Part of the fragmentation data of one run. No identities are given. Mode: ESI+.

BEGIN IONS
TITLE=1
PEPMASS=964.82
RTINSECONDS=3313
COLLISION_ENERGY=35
834.08 100
881.32 73
934.65 71
925.81 56
845.11 39
856.89 13
545.87 10
END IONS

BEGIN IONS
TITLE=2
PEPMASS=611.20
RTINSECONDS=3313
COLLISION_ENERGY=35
593.31 100
567.49 55
575.30 34
465.18 27
447.14 17
449.14 17
303.07 11
557.11 11
489.18 10
566.63 8
587.20 7
413.14 7
549.36 6
563.83 6
303.91 6
245.13 6
525.60 6
424.49 5
473.28 4
444.38 4
431.21 4
395.22 4
565.42 4
464.42 4
507.37 4
418.23 4
216.97 4
285.40 4
494.94 4
534.88 3
550.93 3
553.18 3
297.35 3
379.27 3
551.79 3
310.40 3
END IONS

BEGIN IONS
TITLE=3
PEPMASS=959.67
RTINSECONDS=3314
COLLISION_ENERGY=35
937.98 100
829.08 85
823.40 52
900.11 52
757.89 39
743.50 38
922.69 37
767.09 37
803.32 20
797.01 16
643.14 11
815.43 6
END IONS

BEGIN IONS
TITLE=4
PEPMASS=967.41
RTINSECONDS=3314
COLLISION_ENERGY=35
665.20 100
510.48 91
732.14 91
949.19 85
942.92 53
521.27 50
747.99 46
894.90 42
828.82 20
901.45 17
END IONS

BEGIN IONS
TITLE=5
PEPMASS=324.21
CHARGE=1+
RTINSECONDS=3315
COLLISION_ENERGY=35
268.16 100
212.09 3
306.19 2
END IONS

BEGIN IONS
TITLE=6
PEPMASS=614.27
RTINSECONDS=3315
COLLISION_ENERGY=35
595.98 100
528.20 42
585.53 39
516.16 36
593.06 34
477.23 30
570.03 28
468.00 24
584.27 23
578.38 22
540.57 20
452.38 19
604.89 19
434.47 19
447.31 18
507.38 18
329.32 18
568.28 18
525.04 17
393.60 17
523.70 15
395.12 15
178.24 15
486.28 15
514.17 15
370.29 15
381.11 13
409.09 13
414.16 13
315.12 13
481.22 13
425.59 11
235.10 10
255.45 10
551.38 10
322.87 9
END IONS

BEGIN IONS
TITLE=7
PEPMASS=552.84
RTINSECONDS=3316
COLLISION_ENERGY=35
535.25 100
534.36 78
517.40 73
465.46 50
516.23 41
508.79 28
313.05 27
424.47 25
540.88 24
467.97 23
321.22 23
495.25 21
287.12 19
390.33 19
382.27 18
543.74 17
426.72 16
477.26 16
528.06 16
505.94 16
507.24 15
472.13 15
460.13 14
305.15 13
536.58 13
301.43 12
435.00 12
470.07 12
412.22 11
368.29 11
509.44 11
381.12 11
492.19 11
365.25 10
391.31 10
535.96 10
END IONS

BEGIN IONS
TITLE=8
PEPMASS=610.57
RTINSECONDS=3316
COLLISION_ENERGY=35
593.31 100
592.39 81
567.40 71
566.41 38
601.10 33
572.34 33
575.14 23
544.08 22
355.25 19
553.81 18
557.36 17
574.09 16
583.42 15
586.70 12
539.18 12
570.66 12
255.04 11
267.11 11
288.06 9
344.30 9
517.30 8
481.50 8
362.38 8
541.11 8
268.27 7
531.63 7
492.33 7
483.32 6
283.07 6
512.27 6
275.92 5
368.02 5
335.09 5
423.21 5
401.19 5
258.38 4
END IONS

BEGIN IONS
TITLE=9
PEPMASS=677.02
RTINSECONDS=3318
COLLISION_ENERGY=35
549.84 100
632.57 68
409.17 61
659.48 58
657.97 50
531.25 45
428.14 43
393.40 41
560.79 39
597.35 37
429.29 36
515.42 36
631.19 35
473.80 30
478.92 30
648.84 27
271.40 27
410.39 25
372.20 25
369.27 22
617.97 22
599.31 19
616.84 19
589.87 19
275.20 18
339.30 18
295.48 17
370.19 16
457.32 15
556.96 15
592.18 14
619.26 14
613.99 13
668.22 13
382.61 12
562.30 12
END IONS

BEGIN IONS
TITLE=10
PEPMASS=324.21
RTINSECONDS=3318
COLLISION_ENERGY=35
268.12 100
212.09 4
306.08 3
END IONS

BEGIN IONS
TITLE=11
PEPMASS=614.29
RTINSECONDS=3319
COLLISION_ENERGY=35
596.42 100
477.21 37
524.01 23
599.56 18
578.41 18
446.48 17
490.61 17
392.20 15
368.30 15
561.41 14
572.75 13
568.70 13
357.76 12
546.89 12
402.18 11
476.10 11
410.37 11
457.19 9
577.64 9
389.29 8
322.69 8
463.55 8
469.41 8
540.31 8
279.19 6
334.54 6
554.41 5
604.77 5
283.02 5
485.51 5
533.97 5
555.85 4
528.35 4
479.91 4
278.43 4
543.09 3
END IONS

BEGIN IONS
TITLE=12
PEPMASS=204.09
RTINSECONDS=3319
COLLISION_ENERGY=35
167.90 100
113.86 90
185.98 52
125.97 46
143.90 42
137.94 36
95.93 28
155.94 28
149.95 12
162.03 7
145.00 5
83.94 4
126.91 4
176.07 4
96.81 4
109.99 3
67.78 2
158.04 2
END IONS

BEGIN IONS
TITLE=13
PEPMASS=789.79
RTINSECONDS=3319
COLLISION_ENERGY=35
692.89 100
766.69 94
764.04 83
745.45 83
753.06 78
659.26 69
758.54 68
771.35 65
646.91 58
602.53 55
598.26 55
604.59 54
412.23 50
615.07 49
668.63 49
565.39 44
410.06 44
343.18 42
731.51 41
772.69 41
716.96 41
580.35 40
472.36 40
609.40 37
679.64 36
446.12 36
685.00 34
642.95 25
541.69 25
537.38 23
434.89 19
627.04 18
486.96 14
429.36 13
360.93 11
END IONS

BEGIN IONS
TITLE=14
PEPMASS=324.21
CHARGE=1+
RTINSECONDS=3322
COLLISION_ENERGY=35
268.15 100
306.10 3
212.05 3
END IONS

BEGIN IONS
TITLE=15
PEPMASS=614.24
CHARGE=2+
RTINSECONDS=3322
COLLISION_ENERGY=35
578.12 100
595.29 75
523.61 70
442.96 52
596.07 52
498.07 44
569.39 44
605.10 44
541.49 39
570.35 39
649.37 37
474.33 33
451.85 31
452.62 26
560.04 25
468.44 24
484.45 23
323.26 21
596.74 20
495.70 20
511.60 20
1160.63 19
599.97 18
795.48 18
485.32 17
579.61 17
392.68 16
387.86 16
509.33 14
521.11 13
480.12 12
329.33 12
448.50 11
473.56 11
422.20 10
309.18 10
END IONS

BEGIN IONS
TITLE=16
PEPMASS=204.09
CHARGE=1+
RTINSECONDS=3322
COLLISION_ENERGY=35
167.92 100
113.96 86
185.97 56
125.90 47
137.88 40
143.92 39
95.88 31
155.96 28
149.95 14
96.94 7
126.89 6
145.02 5
162.00 5
175.99 4
83.83 4
67.94 3
109.98 2
END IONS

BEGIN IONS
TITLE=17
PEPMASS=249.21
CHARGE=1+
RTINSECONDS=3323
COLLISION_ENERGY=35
173.08 100
114.87 43
231.09 28
116.92 15
175.03 11
172.46 10
220.99 7
203.14 7
100.96 7
189.10 6
207.00 4
193.14 3
205.03 3
191.17 2
END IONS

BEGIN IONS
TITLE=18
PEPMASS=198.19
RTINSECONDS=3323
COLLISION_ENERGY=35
82.93 100
97.00 98
180.04 95
107.03 92
121.02 75
68.97 71
80.91 67
92.88 59
94.99 58
110.96 55
100.01 53
113.91 50
152.04 43
85.92 38
169.89 27
78.90 26
128.01 26
154.10 26
134.99 25
163.09 24
125.01 21
66.80 21
124.15 20
109.02 19
156.99 18
123.20 17
71.00 16
71.94 16
168.09 15
137.99 15
96.25 13
156.33 13
109.85 12
69.82 12
84.02 12
141.72 11
END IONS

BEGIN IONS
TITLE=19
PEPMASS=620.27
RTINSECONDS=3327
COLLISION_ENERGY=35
602.23 100
542.18 20
584.47 7
480.43 5
411.22 5
560.37 5
558.19 4
524.34 4
498.18 3
540.24 2
393.23 2
END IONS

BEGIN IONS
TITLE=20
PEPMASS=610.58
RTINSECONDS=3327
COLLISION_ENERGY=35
593.34 100
592.04 43
566.79 43
567.63 25
574.24 19
575.31 17
369.10 17
479.42 16
529.74 16
570.15 13
442.48 12
478.00 10
342.10 9
568.36 8
329.38 7
507.35 7
355.05 7
344.38 7
303.29 6
288.97 6
571.56 6
509.35 6
363.20 5
326.29 5
344.99 5
543.39 5
433.14 5
368.34 5
539.02 5
340.39 5
250.95 4
601.60 4
435.18 4
540.22 4
610.91 4
335.32 4
END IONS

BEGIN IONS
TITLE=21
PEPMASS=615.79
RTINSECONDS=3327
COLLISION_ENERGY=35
597.33 100
469.17 47
609.82 45
453.64 44
594.79 37
429.68 35
557.44 32
598.58 32
585.50 29
572.53 27
351.37 26
596.59 26
457.50 23
520.90 22
569.19 22
510.54 21
367.14 20
385.43 20
555.24 20
553.09 20
583.97 19
455.10 18
267.00 17
567.18 17
509.52 16
411.21 16
330.85 16
435.68 16
539.15 15
573.60 13
542.34 13
571.18 13
491.39 13
365.22 13
452.31 12
583.24 12
END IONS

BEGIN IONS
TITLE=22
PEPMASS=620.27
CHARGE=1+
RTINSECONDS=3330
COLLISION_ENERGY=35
602.23 100
542.21 20
560.19 4
498.19 4
480.29 3
584.29 3
558.34 3
455.12 3
411.30 2
END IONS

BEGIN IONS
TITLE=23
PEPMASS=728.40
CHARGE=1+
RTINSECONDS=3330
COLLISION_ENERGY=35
700.47 100
710.43 59
615.35 37
502.37 16
282.10 9
613.34 7
631.31 7
474.40 6
597.33 5
587.47 5
692.52 4
356.31 4
682.39 3
339.25 3
599.46 2
501.74 2
683.52 2
484.37 2
684.55 2
565.54 2
264.13 2
END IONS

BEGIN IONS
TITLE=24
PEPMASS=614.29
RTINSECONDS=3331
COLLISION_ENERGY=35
596.28 100
569.44 26
578.72 24
522.33 22
577.11 21
452.21 21
595.59 21
570.28 20
571.84 19
568.29 17
597.42 13
583.33 12
367.21 11
551.31 10
521.49 10
406.36 10
283.24 10
561.39 9
450.81 9
605.02 9
557.59 8
528.25 8
424.52 7
365.42 7
483.17 7
423.28 7
217.28 6
347.07 6
366.16 6
447.38 6
527.01 6
218.70 6
350.62 6
329.24 6
351.51 5
409.53 5
END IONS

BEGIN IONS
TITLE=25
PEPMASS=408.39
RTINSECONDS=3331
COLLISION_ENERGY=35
391.42 100
337.36 32
320.35 28
390.42 7
243.10 3
END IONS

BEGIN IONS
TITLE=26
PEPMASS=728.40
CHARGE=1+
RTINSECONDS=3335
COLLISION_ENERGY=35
700.45 100
710.41 58
615.47 34
502.23 22
631.44 12
282.19 9
613.30 7
339.20 5
597.36 5
587.49 5
356.24 5
474.40 4
614.74 4
692.37 4
599.47 4
484.24 3
565.39 3
682.42 3
264.17 3
683.51 3
684.51 3
516.14 2
500.37 2
END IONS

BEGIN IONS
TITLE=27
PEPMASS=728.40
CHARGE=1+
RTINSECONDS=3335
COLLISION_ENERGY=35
700.49 100
710.43 71
701.44 37
615.38 34
711.39 25
502.28 23
616.43 11
282.11 10
631.34 9
613.32 9
503.32 5
692.39 5
474.29 5
684.48 5
614.40 5
632.46 4
484.39 4
356.28 4
339.18 4
599.50 4
597.38 4
587.45 4
565.39 3
683.59 3
516.21 3
264.09 3
693.46 3
490.32 2
682.52 2
END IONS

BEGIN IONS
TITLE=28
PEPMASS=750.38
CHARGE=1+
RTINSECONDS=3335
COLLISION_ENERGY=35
732.48 100
722.48 46
733.49 20
720.50 16
723.56 13
721.70 7
704.53 6
609.37 5
637.35 4
692.48 3
END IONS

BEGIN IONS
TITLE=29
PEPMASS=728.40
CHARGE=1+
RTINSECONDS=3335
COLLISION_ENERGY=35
701.40 100
711.40 76
616.34 25
702.49 24
503.26 19
712.46 16
632.33 11
615.52 10
502.31 8
282.21 8
617.40 7
614.47 7
693.48 5
598.40 5
600.42 4
283.13 4
683.45 4
685.58 3
264.05 3
684.48 3
588.57 3
356.38 3
357.25 3
475.33 3
340.11 3
474.32 2
485.39 2
566.40 2
633.48 2
END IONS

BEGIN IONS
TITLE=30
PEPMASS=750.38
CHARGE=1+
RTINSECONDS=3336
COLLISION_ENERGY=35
732.45 100
722.53 43
733.47 43
723.51 21
720.47 17
721.76 12
734.49 7
704.51 6
609.43 5
637.49 4
724.56 3
692.52 3
636.46 2
705.57 2
706.59 2
638.38 2
END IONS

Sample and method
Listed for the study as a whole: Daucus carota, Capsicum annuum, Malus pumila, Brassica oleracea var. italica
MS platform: LTQ-FT (Thermo Fisher Scientific)
Sample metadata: organism: Citrus unshiu; isolate: KDRI2022_SE62_KP010; tissue: peeled fruit
Project: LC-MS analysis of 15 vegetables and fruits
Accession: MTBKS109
